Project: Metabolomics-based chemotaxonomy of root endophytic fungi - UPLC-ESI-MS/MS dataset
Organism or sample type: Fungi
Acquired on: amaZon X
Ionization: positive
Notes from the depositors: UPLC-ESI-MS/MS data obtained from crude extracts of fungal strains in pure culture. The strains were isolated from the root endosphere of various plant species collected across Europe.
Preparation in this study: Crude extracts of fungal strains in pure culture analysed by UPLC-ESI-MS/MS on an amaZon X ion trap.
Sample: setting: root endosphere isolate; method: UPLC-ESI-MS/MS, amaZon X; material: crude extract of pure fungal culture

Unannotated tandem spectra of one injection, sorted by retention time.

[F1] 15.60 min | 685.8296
|m/z|相対強度|
|:-:|:-:|
|683.429|23|
|681.459|100|
|679.507|34|
|677.675|28|
|669.530|24|
|668.386|44|
|666.282|38|
|665.510|31|
|665.263|42|
|664.835|22|
|664.278|24|
|649.461|33|
|647.312|57|
|646.561|27|
|637.367|23|
|636.404|43|
|629.331|41|
|617.445|46|
|613.173|23|
|612.237|27|
|611.248|29|
|600.326|38|
|599.201|71|
|543.459|31|
|515.365|47|
|429.298|89|
|393.379|21|
|255.052|27|

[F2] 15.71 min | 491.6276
|m/z|相対強度|
|:-:|:-:|
|475.388|1|
|474.392|30|
|473.448|100|
|403.310|2|
|389.223|1|
|378.325|2|
|377.298|8|
|353.237|1|
|312.850|1|
|295.344|1|
|278.271|4|
|277.226|22|
|260.173|5|
|259.196|20|
|242.154|3|
|241.173|12|
|231.143|2|
|217.207|4|
|207.120|2|
|193.098|1|
|185.075|1|
|181.096|2|
|175.182|1|
|171.115|1|
|163.122|3|
|161.131|1|
|159.066|1|
|145.072|1|

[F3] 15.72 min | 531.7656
|m/z|相対強度|
|:-:|:-:|
|515.689|7|
|515.482|33|
|514.343|10|
|513.471|100|
|507.365|7|
|485.198|16|
|481.210|4|
|474.245|25|
|470.366|6|
|463.147|13|
|446.294|5|
|435.866|15|
|429.397|10|
|419.264|12|
|418.241|11|
|417.334|6|
|415.961|9|
|399.835|8|
|378.366|14|
|358.178|6|
|349.136|16|
|345.297|27|
|327.303|9|
|319.209|6|
|274.147|11|
|254.084|6|
|211.115|6|
|209.990|11|

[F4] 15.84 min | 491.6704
|m/z|相対強度|
|:-:|:-:|
|475.533|2|
|474.412|38|
|473.440|100|
|472.844|3|
|451.322|2|
|447.394|1|
|434.391|3|
|377.267|8|
|353.267|2|
|295.144|2|
|278.214|4|
|277.189|24|
|260.203|5|
|259.173|22|
|242.104|3|
|241.152|10|
|231.136|3|
|223.068|2|
|221.137|2|
|217.154|3|
|207.070|2|
|199.155|2|
|185.092|2|
|175.078|2|
|171.097|3|
|163.053|5|
|161.100|1|
|159.076|2|

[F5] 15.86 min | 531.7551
|m/z|相対強度|
|:-:|:-:|
|529.495|57|
|527.477|23|
|514.400|63|
|513.302|56|
|513.038|16|
|512.314|57|
|511.404|100|
|495.351|29|
|489.363|30|
|488.290|20|
|487.461|22|
|455.463|16|
|445.180|19|
|431.273|96|
|427.181|17|
|417.224|24|
|416.104|18|
|404.291|32|
|403.297|44|
|397.250|25|
|377.275|19|
|357.212|17|
|349.120|78|
|319.232|22|
|315.094|19|
|277.232|19|
|275.086|17|
|251.090|25|

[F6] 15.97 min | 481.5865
|m/z|相対強度|
|:-:|:-:|
|465.236|2|
|464.986|2|
|462.467|1|
|454.324|1|
|453.241|7|
|439.272|2|
|437.229|2|
|435.212|1|
|382.270|2|
|373.335|1|
|357.152|2|
|356.203|18|
|355.222|100|
|354.764|2|
|341.205|2|
|326.199|6|
|325.168|14|
|283.206|1|
|277.116|1|
|270.115|1|
|225.978|2|

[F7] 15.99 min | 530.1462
|m/z|相対強度|
|:-:|:-:|
|514.303|9|
|513.555|22|
|512.413|33|
|511.341|89|
|510.403|21|
|494.464|16|
|493.350|100|
|486.289|23|
|484.212|15|
|475.553|13|
|457.397|11|
|435.357|42|
|417.281|9|
|411.116|12|
|400.354|16|
|385.147|10|
|380.241|9|
|368.710|11|
|343.241|14|
|328.116|8|
|313.149|19|
|312.209|9|
|305.194|10|
|249.054|9|
|219.117|27|
|210.959|18|
|206.990|12|
|179.116|10|

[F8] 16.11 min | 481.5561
|m/z|相対強度|
|:-:|:-:|
|471.462|8|
|466.363|5|
|465.357|13|
|465.172|12|
|464.483|10|
|463.363|12|
|462.529|5|
|462.359|7|
|459.777|10|
|454.421|13|
|453.330|13|
|447.022|9|
|425.362|6|
|423.273|9|
|371.104|7|
|356.153|20|
|355.188|100|
|330.084|9|
|325.215|30|
|307.063|11|
|298.263|6|
|284.119|11|
|283.059|28|
|239.051|17|
|226.866|5|
|217.250|7|
|215.139|6|
|182.083|8|

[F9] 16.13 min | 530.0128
|m/z|相対強度|
|:-:|:-:|
|513.693|1|
|512.230|3|
|511.311|6|
|510.486|1|
|510.201|2|
|501.395|3|
|500.395|1|
|495.465|7|
|494.326|37|
|493.368|100|
|487.296|2|
|483.247|3|
|461.334|2|
|455.181|1|
|451.650|1|
|436.327|7|
|435.304|19|
|426.241|1|
|417.374|1|
|410.498|1|
|400.371|5|
|386.251|2|
|355.154|1|
|349.170|2|
|333.299|2|
|273.078|3|
|255.227|2|
|237.093|2|

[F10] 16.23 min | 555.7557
|m/z|相対強度|
|:-:|:-:|
|540.274|2|
|537.231|3|
|536.352|8|
|529.336|2|
|528.390|2|
|528.281|5|
|521.397|3|
|520.384|32|
|519.406|100|
|514.347|2|
|511.235|2|
|508.269|2|
|477.361|1|
|471.255|1|
|462.464|2|
|462.281|4|
|461.339|22|
|430.225|2|
|403.306|1|
|374.291|1|
|371.136|2|
|363.241|1|
|328.085|1|
|327.067|2|
|296.116|1|
|275.136|3|
|273.155|3|
|237.016|3|

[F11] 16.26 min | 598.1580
|m/z|相対強度|
|:-:|:-:|
|593.394|4|
|581.229|5|
|580.235|3|
|579.489|6|
|578.490|3|
|563.476|2|
|538.234|2|
|511.140|4|
|493.332|2|
|482.253|2|
|481.353|2|
|470.207|4|
|443.365|3|
|429.199|2|
|340.300|5|
|320.262|7|
|319.175|49|
|318.245|3|
|317.190|32|
|314.132|12|
|313.152|100|
|301.109|2|
|272.141|3|
|271.131|20|
|256.222|4|
|255.122|29|
|213.084|6|
|185.078|5|

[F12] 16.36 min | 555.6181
|m/z|相対強度|
|:-:|:-:|
|539.427|4|
|539.018|3|
|538.377|6|
|536.308|4|
|535.850|3|
|529.320|11|
|528.332|36|
|521.537|6|
|520.504|3|
|520.333|21|
|519.375|100|
|514.361|4|
|513.411|4|
|511.289|8|
|510.342|15|
|495.254|3|
|491.273|4|
|462.276|7|
|461.308|19|
|408.345|3|
|405.316|7|
|371.150|3|
|361.086|3|
|327.087|6|
|323.310|6|
|303.122|3|
|299.130|3|
|255.156|3|

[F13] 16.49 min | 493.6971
|m/z|相対強度|
|:-:|:-:|
|477.318|2|
|476.444|19|
|475.410|100|
|474.423|2|
|474.051|1|
|353.193|1|
|313.168|5|
|280.222|4|
|279.208|33|
|263.200|2|
|262.173|12|
|261.174|50|
|245.204|2|
|244.194|7|
|243.200|25|
|233.185|1|
|217.134|2|
|179.127|1|
|177.063|2|
|173.170|1|
|167.044|2|
|165.123|2|
|163.069|1|
|161.117|1|
|151.071|2|
|149.132|2|
|147.110|1|
|145.116|2|

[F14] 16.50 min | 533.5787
|m/z|相対強度|
|:-:|:-:|
|531.348|23|
|531.261|100|
|522.273|29|
|516.437|69|
|515.546|72|
|507.428|19|
|489.304|36|
|475.428|16|
|448.366|28|
|441.022|17|
|432.273|19|
|420.428|19|
|403.291|29|
|387.299|57|
|379.271|13|
|366.209|29|
|362.084|12|
|339.302|11|
|334.960|20|
|319.086|26|
|314.272|19|
|306.116|9|
|305.035|21|
|277.209|8|
|275.209|38|
|250.928|19|
|234.022|34|
|157.178|24|

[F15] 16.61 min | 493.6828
|m/z|相対強度|
|:-:|:-:|
|476.385|28|
|475.335|100|
|457.402|2|
|391.361|2|
|381.223|2|
|363.243|2|
|313.203|5|
|295.131|3|
|280.245|5|
|279.223|35|
|278.171|2|
|277.224|5|
|263.211|2|
|262.245|9|
|261.206|43|
|244.172|7|
|243.205|32|
|233.170|2|
|219.224|3|
|201.173|2|
|187.209|2|
|179.149|2|
|177.122|2|
|173.148|2|
|167.114|2|
|159.144|3|
|151.161|2|
|145.082|2|

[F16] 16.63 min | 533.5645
|m/z|相対強度|
|:-:|:-:|
|531.349|100|
|529.362|12|
|521.303|4|
|516.402|5|
|515.386|25|
|514.454|24|
|513.411|54|
|504.272|4|
|495.201|3|
|490.242|4|
|489.225|8|
|449.342|6|
|407.072|4|
|405.278|5|
|385.261|4|
|361.153|4|
|350.097|4|
|349.202|12|
|339.298|13|
|335.128|5|
|317.931|4|
|317.218|17|
|269.116|4|
|261.991|3|
|251.135|18|
|211.101|4|
|196.023|5|
|195.053|33|

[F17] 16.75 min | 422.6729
|m/z|相対強度|
|:-:|:-:|
|364.240|2|
|352.274|1|
|351.251|7|
|350.255|10|
|338.295|4|
|337.240|34|
|336.259|100|
|323.240|2|
|322.293|10|
|296.157|3|
|190.170|1|
|162.096|1|
|148.092|10|
|135.158|2|
|134.131|21|
|120.096|2|

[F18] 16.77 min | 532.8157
|m/z|相対強度|
|:-:|:-:|
|516.554|10|
|515.250|20|
|514.416|9|
|513.362|47|
|489.161|24|
|487.244|23|
|475.190|5|
|470.178|10|
|424.334|7|
|402.288|7|
|362.960|7|
|361.323|7|
|350.116|9|
|349.109|32|
|340.248|6|
|339.357|16|
|339.150|7|
|335.124|8|
|323.156|5|
|317.176|10|
|267.022|5|
|252.071|13|
|251.110|51|
|212.084|6|
|196.093|13|
|195.079|100|
|192.991|8|
|166.209|7|

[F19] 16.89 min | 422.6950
|m/z|相対強度|
|:-:|:-:|
|378.267|1|
|365.232|2|
|364.277|2|
|352.277|1|
|351.261|9|
|350.218|9|
|338.230|5|
|337.248|28|
|336.261|100|
|323.237|3|
|322.239|7|
|297.208|1|
|296.205|2|
|239.039|1|
|195.106|1|
|162.068|2|
|149.125|1|
|148.090|11|
|134.111|6|
|120.021|2|

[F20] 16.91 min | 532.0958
|m/z|相対強度|
|:-:|:-:|
|530.234|6|
|516.082|10|
|515.423|5|
|514.123|6|
|513.425|7|
|495.455|6|
|489.169|8|
|487.388|7|
|486.210|5|
|485.145|8|
|483.123|5|
|432.099|7|
|403.204|6|
|387.242|5|
|378.227|5|
|362.245|9|
|361.271|12|
|350.929|5|
|349.124|38|
|339.262|47|
|320.085|5|
|317.097|9|
|275.157|8|
|253.257|7|
|252.119|9|
|251.046|39|
|229.030|6|
|195.088|100|

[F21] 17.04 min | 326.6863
|m/z|相対強度|
|:-:|:-:|
|309.303|1|
|307.108|4|
|296.057|2|
|289.116|2|
|282.334|1|
|279.084|2|
|266.178|2|
|265.272|3|
|239.283|3|
|238.760|3|
|232.991|1|
|212.022|2|
|187.188|14|
|186.201|100|
|184.202|2|
|172.147|2|
|159.054|1|
|125.151|3|
|123.084|2|

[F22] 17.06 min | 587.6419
|m/z|相対強度|
|:-:|:-:|
|569.278|3|
|543.478|5|
|543.249|4|
|532.305|5|
|531.396|33|
|530.347|100|
|529.429|3|
|528.359|6|
|527.228|3|
|526.304|3|
|502.148|3|
|476.272|6|
|475.279|19|
|474.254|67|
|471.438|3|
|456.116|2|
|445.239|3|
|416.370|6|
|336.085|7|
|335.110|45|
|331.114|2|
|330.166|2|
|329.123|3|
|317.164|3|
|307.209|3|
|281.199|4|
|228.928|3|
|198.011|4|

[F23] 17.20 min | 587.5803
|m/z|相対強度|
|:-:|:-:|
|571.410|13|
|569.426|14|
|568.457|11|
|559.368|10|
|543.310|21|
|542.517|15|
|541.123|13|
|532.297|13|
|531.345|18|
|530.355|100|
|528.053|14|
|527.370|15|
|475.264|20|
|474.314|59|
|401.085|13|
|393.031|10|
|360.085|21|
|341.208|25|
|335.044|13|
|330.194|15|
|321.116|15|
|314.147|11|
|298.241|11|
|295.022|10|
|282.178|10|
|281.139|23|
|269.226|21|
|178.116|11|

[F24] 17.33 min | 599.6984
|m/z|相対強度|
|:-:|:-:|
|582.444|24|
|581.544|17|
|581.320|42|
|580.562|34|
|580.397|100|
|565.340|20|
|555.281|11|
|553.322|7|
|538.274|7|
|533.232|9|
|513.316|7|
|483.465|9|
|459.272|7|
|451.215|7|
|415.242|9|
|391.081|9|
|389.117|8|
|371.090|8|
|355.190|12|
|354.295|13|
|343.221|14|
|319.254|13|
|318.236|10|
|317.188|80|
|305.069|10|
|259.124|7|
|257.053|7|
|244.089|10|

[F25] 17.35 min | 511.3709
|m/z|相対強度|
|:-:|:-:|
|495.392|18|
|494.969|23|
|494.432|21|
|493.231|38|
|482.335|18|
|475.307|15|
|467.220|24|
|465.268|25|
|455.279|14|
|448.211|14|
|444.807|19|
|442.659|43|
|439.444|23|
|383.204|16|
|379.451|18|
|378.209|18|
|377.300|25|
|366.085|15|
|361.148|16|
|327.134|92|
|295.135|18|
|284.169|25|
|283.102|100|
|256.971|17|
|256.300|40|
|241.119|18|
|177.034|18|
|156.178|15|

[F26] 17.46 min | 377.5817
|m/z|相対強度|
|:-:|:-:|
|335.178|10|
|321.199|5|
|311.295|4|
|309.277|4|
|308.198|4|
|307.178|21|
|297.211|14|
|294.212|16|
|293.185|100|
|283.190|22|
|279.139|8|
|269.170|11|
|254.225|4|
|253.171|24|
|252.163|11|
|251.163|29|
|241.219|5|
|237.148|6|
|227.118|8|
|223.062|4|
|213.145|9|
|209.105|5|
|199.098|7|
|197.101|7|
|195.106|8|
|185.065|10|
|183.130|11|
|155.019|7|

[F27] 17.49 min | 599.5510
|m/z|相対強度|
|:-:|:-:|
|583.495|17|
|581.430|18|
|580.549|37|
|580.404|100|
|580.091|18|
|579.814|14|
|570.223|22|
|564.272|12|
|561.619|15|
|556.108|13|
|555.237|63|
|553.344|22|
|531.773|19|
|513.147|22|
|512.335|15|
|467.150|17|
|430.928|13|
|415.284|19|
|415.125|27|
|378.272|12|
|371.190|44|
|357.931|12|
|355.286|16|
|349.096|13|
|319.298|26|
|317.192|39|
|243.038|14|
|200.959|13|

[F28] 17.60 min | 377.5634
|m/z|相対強度|
|:-:|:-:|
|335.226|6|
|307.195|13|
|297.189|20|
|295.208|8|
|294.196|22|
|293.173|100|
|291.194|6|
|283.236|18|
|279.226|11|
|269.152|7|
|253.124|25|
|252.178|12|
|251.145|45|
|239.153|7|
|237.110|15|
|227.132|11|
|225.049|7|
|223.144|6|
|213.158|7|
|211.093|7|
|209.067|9|
|199.138|7|
|197.065|8|
|195.111|10|
|185.063|7|
|183.091|21|
|171.102|8|
|157.084|8|

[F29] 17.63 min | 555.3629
|m/z|相対強度|
|:-:|:-:|
|539.510|14|
|538.528|100|
|537.553|29|
|537.331|16|
|537.152|17|
|536.433|80|
|535.465|23|
|527.366|13|
|521.375|88|
|520.428|17|
|519.298|15|
|513.195|44|
|511.275|68|
|463.386|23|
|463.168|14|
|428.397|13|
|414.459|14|
|399.743|20|
|391.205|16|
|388.214|16|
|371.112|41|
|353.212|25|
|327.141|43|
|317.085|24|
|301.209|12|
|300.117|22|
|283.133|22|
|257.175|24|

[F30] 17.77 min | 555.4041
|m/z|相対強度|
|:-:|:-:|
|539.480|8|
|539.130|14|
|538.615|10|
|538.378|28|
|537.564|38|
|536.426|83|
|535.983|15|
|535.655|10|
|533.868|10|
|531.236|11|
|526.545|9|
|525.981|8|
|514.261|20|
|513.704|10|
|511.333|8|
|510.995|11|
|510.283|8|
|508.682|8|
|508.491|9|
|490.786|10|
|485.501|10|
|480.296|9|
|371.160|14|
|355.185|7|
|300.314|8|
|299.194|100|
|298.351|11|
|283.075|7|

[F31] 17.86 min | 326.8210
|m/z|相対強度|
|:-:|:-:|
|319.365|3|
|306.898|3|
|302.772|3|
|301.909|5|
|299.134|7|
|297.142|3|
|285.178|4|
|281.229|4|
|277.149|6|
|272.147|4|
|267.053|4|
|265.128|8|
|255.032|3|
|249.845|3|
|241.230|6|
|219.084|4|
|217.116|4|
|212.959|5|
|209.991|4|
|190.986|5|
|188.897|3|
|187.142|11|
|186.182|100|
|185.208|4|
|184.218|5|
|171.054|5|

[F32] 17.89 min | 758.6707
|m/z|相対強度|
|:-:|:-:|
|756.585|26|
|755.699|64|
|754.054|29|
|749.806|35|
|747.279|27|
|741.188|22|
|740.534|46|
|739.214|39|
|737.485|23|
|731.772|26|
|722.503|57|
|718.681|24|
|714.259|26|
|713.192|33|
|711.843|22|
|710.260|41|
|702.960|30|
|696.359|23|
|694.002|35|
|680.501|24|
|671.416|24|
|665.302|29|
|664.334|100|
|653.472|26|
|624.899|23|
|500.571|21|
|496.372|26|
|324.916|33|

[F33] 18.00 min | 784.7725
|m/z|相対強度|
|:-:|:-:|
|782.678|27|
|770.996|33|
|767.581|42|
|766.333|48|
|764.450|40|
|763.662|40|
|763.288|30|
|762.480|40|
|762.022|80|
|740.027|57|
|737.993|34|
|732.089|51|
|723.135|46|
|722.403|54|
|707.358|43|
|678.366|63|
|643.535|39|
|605.526|34|
|602.530|37|
|601.526|33|
|600.584|39|
|599.514|100|
|527.335|28|
|522.231|54|
|511.241|27|
|510.432|28|
|504.459|33|
|443.180|28|

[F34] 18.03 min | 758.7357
|m/z|相対強度|
|:-:|:-:|
|755.732|61|
|754.554|69|
|741.418|58|
|738.877|37|
|738.434|31|
|734.997|47|
|719.191|29|
|717.442|56|
|716.522|30|
|716.361|47|
|716.057|44|
|714.462|32|
|712.959|31|
|712.368|36|
|710.295|100|
|671.459|34|
|666.213|43|
|665.368|29|
|664.391|100|
|659.294|45|
|657.320|32|
|576.522|31|
|502.173|62|
|496.151|28|
|428.879|37|
|427.991|39|
|417.711|31|
|414.952|46|

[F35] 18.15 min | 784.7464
|m/z|相対強度|
|:-:|:-:|
|780.601|56|
|771.516|57|
|766.992|45|
|766.767|49|
|766.620|100|
|766.239|38|
|764.240|45|
|762.960|47|
|762.147|55|
|738.379|68|
|737.972|58|
|726.250|36|
|721.004|44|
|695.430|45|
|653.160|40|
|648.866|51|
|644.534|40|
|634.878|38|
|625.107|53|
|599.615|42|
|579.276|41|
|505.370|47|
|504.339|56|
|417.241|47|
|410.084|36|
|377.147|36|
|361.899|36|
|341.272|44|

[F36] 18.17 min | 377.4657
|m/z|相対強度|
|:-:|:-:|
|360.782|9|
|359.115|8|
|335.277|9|
|307.177|9|
|294.197|40|
|293.192|74|
|292.908|8|
|283.231|25|
|270.147|13|
|265.135|9|
|253.166|26|
|251.991|8|
|251.106|100|
|250.054|8|
|233.209|8|
|227.110|9|
|226.226|10|
|213.204|14|
|211.128|9|
|199.051|13|
|197.068|22|
|196.124|8|
|183.041|18|
|171.096|17|
|159.076|14|
|157.091|15|
|155.092|12|
|121.127|7|

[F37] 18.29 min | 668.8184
|m/z|相対強度|
|:-:|:-:|
|652.718|22|
|652.234|4|
|651.616|54|
|650.999|7|
|650.645|100|
|649.373|6|
|641.082|5|
|634.652|3|
|634.325|3|
|633.492|5|
|632.587|16|
|626.194|5|
|621.078|3|
|614.563|3|
|611.397|4|
|592.244|4|
|588.679|3|
|570.556|4|
|569.649|4|
|569.149|3|
|568.429|3|
|568.180|3|
|533.366|3|
|513.241|3|
|473.178|3|
|333.163|3|
|300.334|6|
|282.264|12|

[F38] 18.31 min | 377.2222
|m/z|相対強度|
|:-:|:-:|
|373.897|10|
|332.072|6|
|307.173|19|
|305.117|11|
|297.178|13|
|294.115|9|
|293.152|56|
|253.133|15|
|252.127|25|
|251.131|100|
|250.135|17|
|249.053|16|
|237.059|6|
|226.206|7|
|225.161|12|
|223.092|8|
|211.036|8|
|209.129|9|
|199.109|8|
|185.135|9|
|183.112|14|
|181.044|9|
|172.098|7|
|171.099|23|
|159.039|20|
|157.160|9|
|155.191|7|
|121.081|8|

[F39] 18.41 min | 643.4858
|m/z|相対強度|
|:-:|:-:|
|641.867|28|
|638.272|30|
|626.316|57|
|623.649|29|
|613.491|38|
|606.334|25|
|602.603|53|
|599.344|55|
|599.189|100|
|598.384|29|
|575.053|50|
|573.253|28|
|568.209|26|
|551.816|27|
|550.908|31|
|544.652|45|
|543.112|30|
|542.467|34|
|526.893|25|
|512.084|38|
|493.223|28|
|468.241|40|
|423.143|43|
|388.147|27|
|359.236|41|
|337.157|45|
|214.991|41|
|212.053|27|

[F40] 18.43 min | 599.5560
|m/z|相対強度|
|:-:|:-:|
|589.278|9|
|582.465|15|
|581.630|28|
|581.298|33|
|580.726|31|
|580.431|100|
|579.932|11|
|562.545|13|
|562.362|10|
|561.024|13|
|556.255|21|
|555.231|10|
|555.094|21|
|551.737|9|
|541.898|12|
|539.616|9|
|532.825|15|
|527.996|12|
|526.709|14|
|521.367|15|
|520.025|13|
|505.991|10|
|505.013|12|
|499.074|12|
|492.303|11|
|460.679|11|
|409.241|9|
|245.178|17|

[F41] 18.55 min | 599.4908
|m/z|相対強度|
|:-:|:-:|
|582.296|25|
|581.559|32|
|581.339|32|
|580.654|23|
|580.374|100|
|579.730|23|
|577.025|16|
|565.777|13|
|562.520|13|
|560.615|14|
|558.955|28|
|557.648|38|
|557.182|22|
|555.801|13|
|555.134|29|
|554.538|40|
|554.176|15|
|552.505|15|
|551.943|21|
|543.799|12|
|539.614|19|
|504.336|42|
|501.367|14|
|499.991|41|
|498.769|15|
|347.209|12|
|345.127|17|
|225.272|18|

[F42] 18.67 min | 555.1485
|m/z|相対強度|
|:-:|:-:|
|555.147|52|
|552.677|100|
|538.295|42|
|526.011|37|
|525.184|38|
|524.593|35|
|523.171|36|
|510.583|35|
|509.312|41|
|497.070|63|
|495.561|36|
|494.680|34|
|494.254|51|
|493.305|45|
|492.862|34|
|477.099|44|
|475.123|35|
|474.808|60|
|472.710|38|
|455.104|48|
|445.029|35|
|410.397|44|
|405.095|51|
|371.178|36|
|364.960|71|
|362.837|88|
|361.821|54|
|317.161|38|

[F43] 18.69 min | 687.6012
|m/z|相対強度|
|:-:|:-:|
|671.383|58|
|667.862|83|
|665.002|35|
|655.940|52|
|643.290|42|
|641.753|36|
|640.495|34|
|639.639|69|
|632.152|40|
|624.442|39|
|615.053|33|
|613.804|34|
|613.209|43|
|611.609|81|
|610.833|54|
|597.552|74|
|596.987|100|
|595.942|34|
|595.749|54|
|589.931|46|
|589.500|77|
|588.340|39|
|581.179|97|
|572.462|50|
|523.494|37|
|361.805|86|
|309.022|55|
|201.021|57|

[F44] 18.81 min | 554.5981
|m/z|相対強度|
|:-:|:-:|
|552.734|38|
|538.294|15|
|536.217|22|
|535.083|14|
|531.647|22|
|526.897|18|
|523.581|42|
|522.791|18|
|521.144|31|
|510.788|20|
|509.690|23|
|509.161|16|
|508.811|16|
|500.942|14|
|498.053|22|
|496.918|24|
|496.389|18|
|495.981|17|
|494.472|20|
|493.180|21|
|492.267|22|
|491.403|20|
|490.893|23|
|490.472|17|
|475.383|15|
|455.273|55|
|362.805|28|
|361.875|100|

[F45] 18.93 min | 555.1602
|m/z|相対強度|
|:-:|:-:|
|544.459|39|
|539.018|35|
|538.174|58|
|536.899|51|
|536.062|71|
|532.050|100|
|525.579|40|
|523.849|38|
|514.275|79|
|511.172|35|
|511.003|46|
|508.774|47|
|496.025|35|
|495.431|42|
|495.064|52|
|494.715|40|
|485.366|57|
|474.868|59|
|467.961|49|
|467.261|54|
|456.217|35|
|455.154|41|
|442.210|35|
|438.054|64|
|435.741|44|
|421.116|35|
|362.856|56|
|259.178|43|

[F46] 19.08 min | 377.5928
|m/z|相対強度|
|:-:|:-:|
|327.772|11|
|309.175|13|
|307.106|12|
|297.207|15|
|293.236|100|
|283.127|29|
|279.246|24|
|267.205|16|
|265.161|14|
|255.225|15|
|253.123|61|
|252.167|23|
|251.132|83|
|241.182|17|
|239.037|12|
|237.075|18|
|225.084|12|
|209.129|15|
|199.134|15|
|197.104|36|
|185.104|12|
|183.130|18|
|171.002|30|
|159.134|52|
|157.049|46|
|155.094|26|
|145.109|10|
|142.064|10|

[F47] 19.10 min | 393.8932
|m/z|相対強度|
|:-:|:-:|
|379.300|6|
|377.219|9|
|376.269|13|
|375.176|11|
|337.315|5|
|336.177|6|
|335.196|17|
|313.157|5|
|307.342|5|
|295.013|4|
|270.150|9|
|269.095|37|
|268.113|100|
|267.208|13|
|266.997|4|
|253.108|6|
|251.181|10|
|235.159|5|
|226.168|5|
|223.152|5|
|201.067|6|
|199.042|8|
|196.021|4|
|181.027|7|
|175.178|5|
|169.053|5|
|159.051|5|
|145.024|5|

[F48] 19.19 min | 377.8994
|m/z|相対強度|
|:-:|:-:|
|368.085|26|
|309.177|34|
|297.297|14|
|297.107|13|
|295.174|41|
|293.177|51|
|281.130|38|
|271.062|17|
|267.034|13|
|255.231|13|
|253.103|74|
|252.160|13|
|251.147|74|
|239.066|13|
|213.137|34|
|211.033|20|
|199.087|32|
|197.095|27|
|183.178|16|
|173.116|13|
|171.033|100|
|161.114|14|
|160.130|14|
|159.123|55|
|157.064|56|
|142.096|13|
|124.915|15|
|119.022|13|

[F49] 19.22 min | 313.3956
|m/z|相対強度|
|:-:|:-:|
|290.147|19|
|278.115|22|
|270.053|18|
|269.166|50|
|267.991|26|
|257.207|68|
|253.075|34|
|240.022|25|
|239.247|24|
|239.022|26|
|231.075|28|
|227.147|31|
|220.241|34|
|211.136|24|
|201.116|70|
|198.998|28|
|187.209|25|
|183.147|25|
|177.084|37|
|163.052|19|
|148.992|46|
|144.115|36|
|137.154|21|
|131.044|20|
|124.053|30|
|123.070|100|
|109.115|59|
|103.115|45|

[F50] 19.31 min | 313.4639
|m/z|相対強度|
|:-:|:-:|
|311.676|6|
|297.806|20|
|296.303|29|
|295.741|31|
|295.209|23|
|276.959|12|
|269.115|21|
|267.272|16|
|258.147|20|
|257.267|59|
|257.088|40|
|239.213|26|
|239.022|19|
|229.115|14|
|227.059|39|
|225.153|18|
|222.020|8|
|196.178|25|
|164.022|9|
|151.178|36|
|139.147|35|
|138.143|20|
|137.128|20|
|124.080|8|
|123.022|31|
|109.013|100|
|103.111|44|
|101.084|24|

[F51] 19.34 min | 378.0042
|m/z|相対強度|
|:-:|:-:|
|356.749|15|
|351.261|26|
|309.178|38|
|307.245|14|
|305.090|14|
|296.116|17|
|295.216|14|
|293.241|22|
|283.161|32|
|281.178|12|
|269.206|23|
|253.197|100|
|252.084|13|
|251.117|28|
|249.143|12|
|233.022|11|
|225.108|52|
|223.118|15|
|210.980|24|
|209.097|31|
|197.120|22|
|185.163|37|
|172.089|13|
|171.134|16|
|170.991|28|
|159.134|92|
|157.034|32|
|145.162|23|
